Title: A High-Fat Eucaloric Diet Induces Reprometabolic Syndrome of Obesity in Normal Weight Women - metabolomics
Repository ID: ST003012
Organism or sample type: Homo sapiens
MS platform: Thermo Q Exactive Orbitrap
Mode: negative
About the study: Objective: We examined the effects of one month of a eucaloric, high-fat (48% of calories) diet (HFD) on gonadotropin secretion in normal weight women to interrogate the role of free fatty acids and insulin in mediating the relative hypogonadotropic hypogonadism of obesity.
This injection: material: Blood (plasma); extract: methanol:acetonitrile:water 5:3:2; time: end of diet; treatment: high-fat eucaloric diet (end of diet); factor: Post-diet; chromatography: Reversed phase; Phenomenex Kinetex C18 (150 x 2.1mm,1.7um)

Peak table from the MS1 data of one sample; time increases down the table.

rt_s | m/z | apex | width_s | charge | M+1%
238 | 148.918 | 5.4e4 | 16 | - | -
238 | 114.987 | 5.3e4 | 22 | - | -
238 | 116.914 | 5.1e4 | 4 | - | -
238 | 164.934 | 4.2e4 | 17 | - | -
238 | 196.910 | 3.4e4 | 12 | - | -
238 | 172.070 | 3.4e4 | 4 | - | -
238 | 129.018 | 3.3e4 | 2 | - | -
238 | 132.039 | 3.0e4 | 3 | - | -
238 | 92.013 | 3.0e4 | 3 | - | -
238 | 173.008 | 2.8e4 | 3 | - | -
238 | 243.909 | 3.4e5 | 15 | - | -
238 | 161.913 | 1.8e5 | 11 | - | -
238 | 173.994 | 1.4e5 | 27 | - | -
238 | 116.948 | 1.1e5 | 10 | - | -
238 | 230.909 | 8.7e4 | 14 | - | -
238 | 172.051 | 5.2e4 | 22 | - | -
238 | 203.067 | 4.9e4 | 9 | - | -
238 | 233.924 | 4.8e4 | 9 | - | -
238 | 102.932 | 4.1e4 | 8 | - | -
238 | 213.078 | 3.8e4 | 12 | - | -
238 | 556.326 | 3.0e4 | 4 | - | -
238 | 106.048 | 3.0e4 | 2 | - | -
238 | 162.019 | 2.9e4 | 3 | - | -
238 | 241.084 | 2.8e4 | 4 | - | -
238 | 182.046 | 2.7e4 | 3 | - | -
238 | 106.043 | 5.2e4 | 10 | - | -
238 | 123.901 | 4.7e4 | 12 | - | -
239 | 156.998 | 7.0e4 | 26 | - | -
239 | 129.003 | 4.9e4 | 19 | - | -
239 | 246.887 | 4.8e4 | 28 | - | -
239 | 130.956 | 3.7e4 | 12 | - | -
239 | 178.965 | 2.4e4 | 2 | - | -
239 | 278.931 | 4.6e4 | 9 | - | -
239 | 167.045 | 2.7e4 | 1 | - | -
239 | 316.890 | 7.6e4 | 9 | - | -
239 | 135.038 | 4.3e4 | 21 | - | -
240 | 117.931 | 4.6e4 | 4 | - | -
240 | 174.863 | 7.2e4 | 15 | - | -
240 | 153.913 | 3.3e4 | 6 | - | -
240 | 188.949 | 3.6e4 | 6 | - | -
240 | 171.946 | 2.8e4 | 2 | - | -
241 | 194.923 | 3.2e4 | 5 | - | -
241 | 116.893 | 5.6e4 | 13 | - | -
241 | 201.858 | 4.8e4 | 11 | - | -
241 | 234.820 | 4.6e4 | 9 | - | -
241 | 197.885 | 3.6e4 | 10 | - | -
241 | 138.889 | 3.5e4 | 8 | - | -
241 | 135.894 | 3.4e5 | 14 | - | -
241 | 196.885 | 2.5e5 | 16 | - | -
241 | 296.829 | 1.5e5 | 9 | - | -
241 | 218.852 | 1.4e5 | 11 | - | -
241 | 137.891 | 1.2e5 | 12 | - | -
241 | 197.903 | 9.6e4 | 13 | - | -
241 | 242.930 | 5.7e4 | 12 | - | -
241 | 116.940 | 4.6e4 | 6 | - | -
241 | 215.846 | 3.1e4 | 5 | - | -
241 | 112.003 | 2.7e4 | 3 | - | -
241 | 106.048 | 2.6e4 | 2 | - | -
241 | 179.093 | 2.6e4 | 7 | - | -
242 | 116.924 | 1.8e5 | 10 | - | -
242 | 117.066 | 6.5e4 | 18 | - | -
242 | 176.894 | 4.0e4 | 9 | - | -
242 | 188.082 | 2.9e4 | 6 | - | -
242 | 270.943 | 2.4e4 | 2 | - | -
242 | 206.961 | 4.2e4 | 8 | - | -
242 | 276.820 | 3.3e4 | 4 | - | -
242 | 197.083 | 3.2e4 | 4 | - | -
242 | 175.861 | 2.6e4 | 3 | - | -
242 | 199.850 | 6.1e4 | 10 | - | -
242 | 297.829 | 3.4e4 | 8 | - | -
243 | 150.889 | 4.1e4 | 24 | - | -
243 | 116.963 | 3.1e4 | 3 | - | -
243 | 278.836 | 2.5e4 | 3 | - | -
243 | 316.779 | 2.2e5 | 7 | 1 | 32
243 | 314.785 | 4.1e4 | 4 | - | -
243 | 170.046 | 3.9e4 | 4 | - | -
243 | 211.073 | 2.6e4 | 1 | - | -
244 | 214.859 | 2.2e5 | 13 | - | -
244 | 200.858 | 2.1e5 | 11 | - | -
244 | 340.796 | 2.0e5 | 19 | - | -
244 | 132.899 | 1.6e5 | 14 | - | -
244 | 292.837 | 1.6e5 | 9 | 1 | 18
244 | 114.935 | 5.4e4 | 13 | - | -
244 | 98.043 | 5.1e4 | 29 | - | -
244 | 123.030 | 3.4e4 | 19 | - | -
244 | 112.998 | 2.8e4 | 4 | - | -
244 | 242.911 | 4.6e4 | 22 | - | -
244 | 149.071 | 4.4e4 | 14 | - | -
244 | 299.777 | 3.7e4 | 9 | - | -
244 | 171.498 | 3.1e4 | 3 | - | -
244 | 215.914 | 2.5e4 | 3 | - | -
244 | 154.974 | 5.9e4 | 11 | - | -
244 | 115.006 | 4.5e4 | 19 | - | -
244 | 134.054 | 2.6e4 | 2 | - | -
245 | 138.909 | 2.9e4 | 6 | - | -
245 | 274.884 | 7.4e4 | 15 | - | -
245 | 256.927 | 4.9e4 | 18 | - | -
245 | 217.073 | 4.8e4 | 11 | - | -
245 | 185.046 | 4.0e4 | 10 | - | -
245 | 246.100 | 2.9e4 | 10 | - | -
245 | 151.061 | 9.0e4 | 25 | - | -
245 | 85.039 | 5.8e4 | 14 | - | -
245 | 125.928 | 3.0e4 | 18 | - | -
246 | 112.050 | 1.2e5 | 22 | - | -
246 | 94.028 | 1.1e5 | 30 | - | -
246 | 117.019 | 7.1e4 | 21 | - | -
246 | 94.003 | 6.6e4 | 22 | - | -
246 | 232.084 | 3.8e4 | 21 | - | -
246 | 208.072 | 3.4e4 | 19 | - | -
246 | 151.070 | 3.3e4 | 7 | - | -
246 | 116.936 | 3.1e4 | 2 | - | -
246 | 165.934 | 2.7e4 | 7 | - | -
246 | 190.062 | 5.3e4 | 25 | - | -
247 | 338.795 | 1.3e5 | 19 | - | -
247 | 285.990 | 1.3e5 | 10 | - | -
247 | 337.797 | 1.1e5 | 21 | - | -
247 | 339.797 | 8.5e4 | 19 | - | -
247 | 196.894 | 8.4e4 | 14 | - | -
247 | 117.931 | 4.0e4 | 7 | - | -
247 | 288.899 | 3.7e4 | 18 | - | -
247 | 174.946 | 2.3e5 | 21 | - | -
247 | 88.987 | 2.1e5 | 13 | - | -
247 | 334.798 | 1.0e5 | 19 | - | -
247 | 342.799 | 7.8e4 | 13 | - | -
247 | 124.039 | 4.5e4 | 31 | - | -
247 | 178.073 | 3.5e4 | 10 | - | -
247 | 165.066 | 3.2e4 | 15 | - | -
247 | 372.809 | 2.8e4 | 4 | - | -
247 | 165.018 | 2.5e4 | 3 | - | -
247 | 121.039 | 3.9e5 | 28 | - | -
247 | 166.061 | 1.8e5 | 26 | - | -
247 | 178.061 | 1.5e5 | 30 | - | -
247 | 96.976 | 1.2e5 | 20 | - | -
247 | 336.796 | 6.9e4 | 18 | - | -
247 | 168.077 | 6.6e4 | 21 | - | -
247 | 159.030 | 6.0e4 | 11 | - | -
247 | 132.019 | 6.0e4 | 22 | - | -
247 | 137.054 | 5.9e4 | 27 | - | -
247 | 162.030 | 5.4e4 | 13 | - | -
247 | 167.057 | 5.2e4 | 22 | - | -
247 | 207.088 | 4.9e4 | 21 | - | -
247 | 123.038 | 4.7e4 | 18 | - | -
247 | 145.040 | 4.4e4 | 8 | - | -
247 | 146.046 | 4.2e4 | 4 | - | -
247 | 262.819 | 3.6e4 | 15 | - | -
247 | 156.908 | 3.4e4 | 13 | - | -
247 | 206.068 | 3.3e4 | 11 | - | -
247 | 111.038 | 3.2e4 | 7 | - | -
247 | 244.084 | 3.2e4 | 6 | - | -
247 | 164.057 | 2.9e4 | 4 | - | -
247 | 104.034 | 2.9e4 | 5 | - | -
247 | 204.077 | 2.7e4 | 4 | - | -
248 | 98.035 | 1.7e5 | 29 | - | -
248 | 341.796 | 3.5e4 | 17 | - | -
248 | 201.904 | 2.7e4 | 12 | - | -
248 | 202.903 | 2.9e4 | 14 | - | -
249 | 140.045 | 2.5e5 | 32 | - | -
249 | 139.050 | 2.1e5 | 30 | - | -
249 | 193.073 | 1.1e5 | 29 | - | -
249 | 84.019 | 7.9e4 | 26 | - | -
249 | 165.041 | 4.9e4 | 30 | - | -
249 | 210.921 | 3.5e4 | 16 | - | -
249 | 286.998 | 3.2e4 | 12 | - | -
249 | 132.922 | 2.7e5 | 30 | - | -
249 | 127.050 | 2.2e5 | 34 | - | -
249 | 152.046 | 2.2e5 | 23 | - | -
249 | 154.061 | 1.5e5 | 32 | - | -
249 | 180.965 | 1.5e5 | 13 | - | -
249 | 144.998 | 1.3e5 | 13 | - | -
249 | 112.039 | 1.2e5 | 22 | - | -
249 | 209.961 | 1.1e5 | 23 | - | -
249 | 179.057 | 1.1e5 | 29 | - | -
249 | 78.958 | 1.1e5 | 16 | - | -
249 | 137.046 | 1.0e5 | 28 | - | -
249 | 134.959 | 9.0e4 | 10 | - | -
249 | 66.008 | 8.4e4 | 26 | - | -
249 | 194.981 | 7.4e4 | 13 | - | -
249 | 194.057 | 5.8e4 | 21 | - | -
249 | 203.057 | 5.3e4 | 13 | - | -
249 | 177.041 | 5.3e4 | 15 | - | -
249 | 142.061 | 4.1e4 | 17 | - | -
249 | 238.990 | 4.1e4 | 8 | - | -
249 | 195.088 | 3.7e4 | 8 | - | -
249 | 220.084 | 3.6e4 | 15 | - | -
249 | 212.937 | 3.3e4 | 13 | - | -
249 | 153.041 | 3.1e4 | 3 | - | -
249 | 122.043 | 2.9e4 | 5 | - | -
249 | 92.013 | 2.6e4 | 10 | - | -
249 | 99.027 | 2.3e4 | 4 | - | -
249 | 260.818 | 2.3e4 | 4 | - | -
249 | 230.068 | 2.2e4 | 6 | - | -
250 | 164.895 | 3.4e5 | 33 | - | -
250 | 240.933 | 2.2e5 | 25 | - | -
250 | 237.871 | 2.2e5 | 36 | - | -
250 | 119.024 | 2.0e5 | 19 | - | -
250 | 236.992 | 1.9e5 | 26 | - | -
250 | 130.982 | 1.5e5 | 22 | - | -
250 | 210.958 | 1.4e5 | 16 | - | -
250 | 254.949 | 8.5e4 | 13 | - | -
250 | 149.035 | 6.3e4 | 19 | - | -
250 | 158.035 | 5.4e4 | 11 | - | -
250 | 152.970 | 5.3e4 | 17 | - | -
250 | 184.903 | 4.7e4 | 16 | - | -
250 | 122.024 | 4.3e4 | 23 | - | -
250 | 167.045 | 4.2e4 | 23 | - | -
250 | 204.904 | 4.2e4 | 17 | - | -
250 | 241.933 | 4.2e4 | 25 | - | -
250 | 117.003 | 3.5e4 | 11 | - | -
250 | 198.918 | 2.9e4 | 9 | - | -
250 | 242.873 | 1.3e5 | 37 | - | -
250 | 224.974 | 1.0e5 | 25 | - | -
250 | 223.976 | 8.8e4 | 23 | - | -
250 | 169.061 | 8.6e4 | 28 | - | -
250 | 181.072 | 4.9e4 | 17 | - | -
250 | 143.915 | 3.6e4 | 8 | - | -
250 | 262.881 | 3.2e4 | 10 | - | -
250 | 171.077 | 3.0e4 | 11 | - | -
250 | 198.905 | 2.6e4 | 9 | - | -
250 | 197.067 | 2.5e4 | 18 | - | -
250 | 144.019 | 2.4e4 | 3 | - | -
250 | 272.959 | 2.4e4 | 10 | - | -
251 | 196.072 | 4.1e4 | 17 | - | -
251 | 184.072 | 3.6e4 | 15 | - | -
251 | 83.026 | 2.5e4 | 1 | - | -
251 | 77.013 | 2.5e4 | 10 | - | -
251 | 235.084 | 2.4e4 | 4 | - | -
251 | 154.025 | 1.9e4 | 2 | - | -
253 | 290.895 | 2.2e4 | 5 | - | -
253 | 239.871 | 1.3e5 | 36 | - | -
253 | 182.961 | 3.5e4 | 24 | - | -
253 | 260.902 | 3.3e4 | 13 | - | -
253 | 121.003 | 3.1e4 | 19 | - | -
253 | 254.865 | 2.8e4 | 4 | - | -
253 | 207.052 | 2.1e4 | 14 | - | -
253 | 165.030 | 1.8e4 | 2 | - | -
253 | 215.914 | 1.7e4 | 1 | - | -
254 | 161.893 | 3.5e5 | 34 | - | -
254 | 240.871 | 3.5e5 | 36 | - | -
254 | 238.870 | 2.6e5 | 36 | - | -
254 | 230.948 | 2.9e4 | 7 | - | -
254 | 199.850 | 2.0e4 | 7 | - | -
254 | 253.988 | 1.9e4 | 3 | - | -
254 | 138.019 | 1.6e4 | 2 | - | -
255 | 207.105 | 2.3e4 | 18 | - | -
255 | 96.027 | 2.0e4 | 19 | - | -
255 | 372.809 | 1.7e4 | 4 | - | -
255 | 160.976 | 2.1e5 | 32 | - | -
255 | 190.888 | 3.3e4 | 16 | - | -
255 | 131.045 | 2.5e4 | 9 | - | -
255 | 276.879 | 2.3e4 | 11 | - | -
255 | 114.038 | 2.2e4 | 2 | - | -
255 | 139.943 | 2.0e4 | 8 | - | -
255 | 185.046 | 1.7e4 | 2 | - | -
255 | 198.932 | 1.6e4 | 4 | - | -
255 | 300.900 | 2.6e4 | 14 | - | -
255 | 94.976 | 2.1e4 | 8 | - | -
255 | 348.998 | 2.0e4 | 8 | - | -
255 | 145.032 | 1.9e4 | 2 | - | -
256 | 140.939 | 2.0e4 | 5 | - | -
257 | 236.870 | 1.4e5 | 37 | - | -
257 | 116.924 | 1.1e5 | 9 | - | -
257 | 172.885 | 3.4e4 | 12 | - | -
257 | 131.081 | 2.3e4 | 3 | - | -
257 | 259.819 | 2.1e4 | 8 | - | -
257 | 115.002 | 1.9e4 | 4 | - | -
257 | 100.998 | 1.6e5 | 1 | - | -
257 | 150.937 | 4.2e4 | 23 | - | -
257 | 90.970 | 3.7e4 | 19 | - | -
257 | 153.041 | 2.6e4 | 14 | - | -
257 | 142.974 | 2.0e4 | 4 | - | -
257 | 183.934 | 1.6e4 | 2 | - | -
258 | 158.892 | 3.2e5 | 30 | - | -
258 | 234.872 | 2.1e5 | 37 | - | -
258 | 118.965 | 8.2e4 | 19 | - | -
258 | 200.880 | 3.9e4 | 17 | - | -
258 | 256.911 | 3.8e4 | 23 | - | -
258 | 221.068 | 2.9e4 | 7 | - | -
258 | 155.056 | 1.9e4 | 8 | - | -
258 | 147.920 | 1.8e4 | 7 | - | -
258 | 238.954 | 5.7e4 | 15 | - | -
258 | 170.056 | 4.9e4 | 26 | - | -
258 | 132.981 | 4.8e4 | 16 | - | -
258 | 178.932 | 3.7e4 | 16 | - | -
258 | 83.026 | 2.6e4 | 5 | - | -
258 | 185.056 | 1.6e4 | 4 | - | -
258 | 214.896 | 1.5e4 | 4 | - | -
259 | 165.030 | 1.6e4 | 16 | - | -
260 | 224.938 | 1.0e5 | 21 | - | -
260 | 92.013 | 1.2e4 | 3 | - | -
260 | 100.998 | 9.9e4 | 3 | - | -
260 | 168.948 | 3.1e4 | 25 | - | -
260 | 195.052 | 2.7e4 | 9 | - | -
260 | 142.943 | 1.7e4 | 4 | - | -
260 | 269.983 | 1.7e4 | 11 | - | -
260 | 253.988 | 1.8e4 | 7 | - | -
260 | 256.847 | 1.8e4 | 5 | - | -
260 | 247.886 | 1.5e4 | 3 | - | -
260 | 182.961 | 1.4e4 | 6 | - | -
261 | 146.960 | 2.6e5 | 22 | - | -
261 | 133.922 | 3.5e4 | 22 | - | -
261 | 210.900 | 2.1e4 | 23 | - | -
261 | 196.943 | 5.2e4 | 20 | - | -
261 | 69.016 | 5.1e4 | 36 | - | -
261 | 190.928 | 2.5e4 | 17 | - | -
261 | 253.866 | 2.1e4 | 28 | - | -
261 | 126.904 | 2.0e4 | 3 | - | -
261 | 171.077 | 1.7e4 | 3 | - | -
261 | 183.934 | 1.6e4 | 6 | - | -
261 | 176.895 | 1.4e4 | 3 | - | -
261 | 115.943 | 1.4e4 | 3 | - | -
262 | 116.940 | 1.5e4 | 2 | - | -
262 | 217.073 | 1.2e4 | 6 | - | -
264 | 158.056 | 1.5e4 | 13 | - | -
264 | 155.057 | 1.3e4 | 3 | - | -
264 | 203.067 | 1.2e4 | 2 | - | -
264 | 114.055 | 1.2e4 | 3 | - | -
264 | 141.091 | 1.2e4 | 3 | - | -
265 | 250.867 | 1.8e4 | 20 | - | -
265 | 172.949 | 1.2e4 | 4 | - | -
266 | 161.012 | 1.7e4 | 4 | - | -
266 | 241.870 | 1.5e4 | 27 | - | -
266 | 200.953 | 1.3e4 | 2 | - | -
266 | 228.915 | 1.3e4 | 7 | - | -
266 | 115.002 | 1.8e4 | 31 | - | -
266 | 189.041 | 1.3e4 | 7 | - | -
266 | 270.860 | 1.8e4 | 12 | - | -
266 | 154.974 | 1.5e4 | 6 | - | -
266 | 252.865 | 1.3e4 | 5 | - | -
267 | 164.926 | 1.6e4 | 13 | - | -
267 | 134.896 | 1.3e4 | 9 | - | -
267 | 198.901 | 1.2e4 | 3 | - | -
268 | 88.039 | 1.2e4 | 4 | - | -
268 | 169.908 | 1.1e4 | 2 | - | -
268 | 256.866 | 3.3e4 | 23 | - | -
268 | 254.865 | 2.3e4 | 20 | - | -
268 | 207.052 | 1.7e4 | 3 | - | -
268 | 276.879 | 1.4e4 | 22 | - | -
268 | 212.067 | 1.3e4 | 3 | - | -
269 | 272.861 | 3.1e4 | 21 | - | -
269 | 269.861 | 1.6e4 | 24 | - | -
269 | 171.077 | 1.5e4 | 23 | - | -
269 | 172.965 | 1.4e4 | 2 | - | -
269 | 266.862 | 1.4e4 | 21 | - | -
269 | 109.014 | 1.3e4 | 6 | - | -
269 | 311.902 | 1.3e4 | 3 | - | -
269 | 188.887 | 1.2e4 | 4 | - | -
269 | 142.040 | 1.1e4 | 9 | - | -
270 | 192.964 | 1.1e4 | 3 | - | -
270 | 117.931 | 1.3e4 | 11 | - | -
270 | 184.036 | 1.2e4 | 27 | - | -
270 | 136.039 | 1.1e4 | 6 | - | -
270 | 198.905 | 1.1e4 | 7 | - | -
270 | 124.998 | 1.1e4 | 4 | - | -
270 | 159.030 | 1.1e4 | 8 | - | -
271 | 223.083 | 1.1e4 | 5 | - | -
272 | 83.026 | 1.5e4 | 3 | - | -
273 | 151.025 | 1.3e4 | 5 | - | -
273 | 208.072 | 1.2e4 | 7 | - | -
274 | 172.965 | 1.3e4 | 6 | - | -
274 | 135.038 | 1.2e4 | 7 | - | -
274 | 208.939 | 1.1e4 | 10 | - | -
275 | 203.067 | 1.3e4 | 12 | - | -
275 | 200.067 | 1.1e4 | 6 | - | -
276 | 117.932 | 1.2e4 | 3 | - | -
276 | 133.013 | 1.1e4 | 5 | - | -
277 | 172.965 | 1.2e4 | 7 | - | -
277 | 118.926 | 1.9e5 | 22 | - | -
278 | 99.990 | 2.0e4 | 11 | - | -
279 | 155.009 | 1.1e4 | 9 | - | -
279 | 256.919 | 1.1e4 | 12 | - | -
279 | 100.022 | 1.2e4 | 6 | - | -
279 | 150.001 | 1.2e4 | 12 | - | -
280 | 288.899 | 1.1e4 | 6 | - | -
281 | 183.040 | 1.3e4 | 10 | - | -
281 | 172.949 | 1.5e4 | 7 | - | -
281 | 88.039 | 1.4e4 | 14 | - | -
281 | 129.018 | 1.4e4 | 9 | - | -
281 | 160.024 | 1.3e4 | 29 | - | -
281 | 311.902 | 1.2e4 | 6 | - | -
281 | 173.081 | 1.1e4 | 8 | - | -
281 | 101.932 | 1.1e4 | 11 | - | -
283 | 196.910 | 1.3e4 | 8 | - | -
283 | 146.071 | 1.2e4 | 4 | - | -
283 | 168.910 | 1.1e4 | 12 | - | -
283 | 125.023 | 1.1e4 | 11 | - | -
283 | 151.014 | 1.2e4 | 24 | - | -
284 | 235.954 | 1.1e4 | 13 | - | -
284 | 172.964 | 1.2e4 | 4 | - | -
284 | 151.025 | 1.1e4 | 13 | - | -
285 | 174.933 | 1.2e4 | 6 | - | -
285 | 214.939 | 1.4e4 | 11 | - | -
285 | 165.030 | 1.2e4 | 23 | - | -
286 | 117.045 | 1.6e4 | 14 | - | -
288 | 109.014 | 1.3e4 | 8 | - | -
288 | 215.042 | 1.2e4 | 6 | - | -
288 | 210.900 | 1.2e4 | 9 | - | -
288 | 128.003 | 1.1e4 | 4 | - | -
288 | 116.078 | 1.4e4 | 12 | - | -
291 | 131.035 | 1.8e4 | 8 | - | -
291 | 172.965 | 1.3e4 | 9 | - | -
292 | 127.998 | 1.1e4 | 2 | - | -
293 | 115.002 | 1.6e4 | 7 | - | -
293 | 172.964 | 1.3e4 | 4 | - | -
295 | 172.949 | 1.3e4 | 6 | - | -
295 | 194.988 | 1.1e4 | 9 | - | -
